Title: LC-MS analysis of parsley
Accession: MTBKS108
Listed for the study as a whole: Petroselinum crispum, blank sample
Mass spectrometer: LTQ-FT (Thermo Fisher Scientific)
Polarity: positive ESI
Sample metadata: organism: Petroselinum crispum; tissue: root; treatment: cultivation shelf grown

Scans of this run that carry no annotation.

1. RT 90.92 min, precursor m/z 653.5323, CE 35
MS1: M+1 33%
265.211 | 3; 271.124 | 6; 272.106 | 6; 273.118 | 5; 403.346 | 3; 425.249 | 4; 431.234 | 3; 465.464 | 3; 520.302 | 4; 521.243 | 8; 523.451 | 5; 555.585 | 3; 564.536 | 3; 577.736 | 2; 609.547 | 5; 616.742 | 3; 620.690 | 5; 621.440 | 8; 634.970 | 20; 635.670 | 100; 636.565 | 6; 637.359 | 3

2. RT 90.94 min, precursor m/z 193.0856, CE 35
105.114 | 2; 107.062 | 6; 133.057 | 2; 135.037 | 27; 137.103 | 2; 148.092 | 2; 163.023 | 58; 165.017 | 100; 175.052 | 2

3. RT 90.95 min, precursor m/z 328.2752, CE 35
95.011 | 4; 111.045 | 4; 117.053 | 3; 129.050 | 8; 130.968 | 3; 141.139 | 3; 143.140 | 4; 145.178 | 3; 155.011 | 5; 157.114 | 3; 169.145 | 3; 199.213 | 4; 213.125 | 6; 214.183 | 4; 227.192 | 7; 249.307 | 8; 250.295 | 5; 281.265 | 4; 282.304 | 5; 300.243 | 4; 309.262 | 81; 310.276 | 100

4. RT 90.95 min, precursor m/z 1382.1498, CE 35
712.400 | 35; 731.596 | 36; 993.484 | 64; 1013.805 | 27; 1204.546 | 31; 1263.921 | 39; 1363.012 | 100

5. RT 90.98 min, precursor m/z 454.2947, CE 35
241.208 | 2; 296.244 | 16; 298.366 | 2; 328.243 | 7; 356.290 | 4; 366.378 | 2; 367.393 | 8; 368.331 | 2; 380.362 | 6; 381.409 | 2; 382.307 | 2; 394.268 | 2; 395.335 | 2; 404.350 | 3; 405.307 | 3; 412.829 | 5; 422.412 | 100; 423.351 | 29; 426.450 | 2; 435.408 | 6; 436.454 | 17; 437.492 | 4

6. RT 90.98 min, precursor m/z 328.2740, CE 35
94.959 | 4; 109.099 | 4; 128.932 | 7; 131.134 | 4; 137.155 | 4; 141.059 | 4; 143.089 | 6; 155.126 | 6; 168.969 | 5; 183.194 | 4; 213.087 | 8; 214.167 | 7; 227.141 | 6; 228.125 | 6; 249.255 | 11; 250.309 | 7; 291.321 | 7; 292.273 | 5; 299.272 | 4; 300.259 | 5; 309.288 | 86; 310.277 | 100

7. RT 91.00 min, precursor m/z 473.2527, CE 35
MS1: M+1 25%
163.102 | 5; 193.091 | 8; 199.082 | 4; 245.260 | 3; 255.222 | 3; 271.175 | 4; 283.208 | 4; 301.168 | 9; 311.219 | 17; 329.285 | 59; 373.244 | 4; 381.207 | 4; 391.333 | 8; 393.361 | 7; 403.286 | 100; 409.248 | 4; 419.310 | 26; 421.226 | 45; 427.327 | 7; 437.244 | 64; 454.491 | 7; 455.258 | 35

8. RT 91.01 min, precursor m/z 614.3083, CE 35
282.352 | 22; 295.196 | 22; 336.792 | 22; 351.342 | 16; 353.139 | 18; 369.086 | 16; 497.522 | 22; 525.345 | 17; 553.378 | 33; 555.537 | 18; 564.867 | 19; 567.352 | 64; 568.262 | 26; 573.204 | 16; 581.490 | 40; 582.400 | 18; 583.620 | 17; 586.834 | 60; 595.324 | 100; 596.105 | 82; 596.726 | 83; 597.490 | 29

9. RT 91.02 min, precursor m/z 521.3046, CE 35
184.121 | 46; 287.105 | 6; 291.248 | 7; 351.272 | 7; 355.355 | 11; 373.273 | 8; 391.323 | 23; 393.328 | 8; 405.703 | 6; 417.198 | 10; 419.494 | 9; 433.466 | 9; 459.532 | 7; 461.364 | 32; 462.360 | 7; 463.395 | 10; 476.214 | 6; 479.542 | 6; 485.553 | 8; 502.433 | 51; 503.396 | 100; 504.390 | 9

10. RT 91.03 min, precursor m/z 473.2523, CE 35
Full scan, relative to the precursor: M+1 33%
163.027 | 4; 193.081 | 9; 199.161 | 4; 227.082 | 5; 279.114 | 5; 283.167 | 6; 301.286 | 11; 311.228 | 14; 329.246 | 60; 373.289 | 4; 381.329 | 5; 391.265 | 11; 393.317 | 6; 403.317 | 100; 409.373 | 5; 419.315 | 31; 421.191 | 52; 427.135 | 5; 437.264 | 67; 441.206 | 6; 454.535 | 12; 455.283 | 41

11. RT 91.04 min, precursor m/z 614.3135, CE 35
277.195 | 21; 282.189 | 15; 283.114 | 18; 284.265 | 13; 365.358 | 16; 369.172 | 14; 383.466 | 14; 455.392 | 13; 551.557 | 17; 553.735 | 15; 554.717 | 15; 565.478 | 14; 567.337 | 17; 568.358 | 31; 572.490 | 17; 573.288 | 15; 581.485 | 16; 586.615 | 42; 587.219 | 13; 595.460 | 100; 596.420 | 75; 597.630 | 31

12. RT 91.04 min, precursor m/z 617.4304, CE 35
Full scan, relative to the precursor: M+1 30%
288.317 | 84; 297.306 | 7; 375.444 | 8; 388.407 | 8; 409.219 | 57; 421.453 | 17; 423.404 | 100; 431.672 | 8; 461.367 | 15; 465.416 | 8; 487.327 | 9; 500.231 | 8; 517.610 | 7; 556.477 | 8; 561.351 | 7; 571.011 | 12; 575.340 | 10; 582.585 | 7; 585.541 | 13; 598.782 | 22; 599.566 | 50; 600.424 | 12
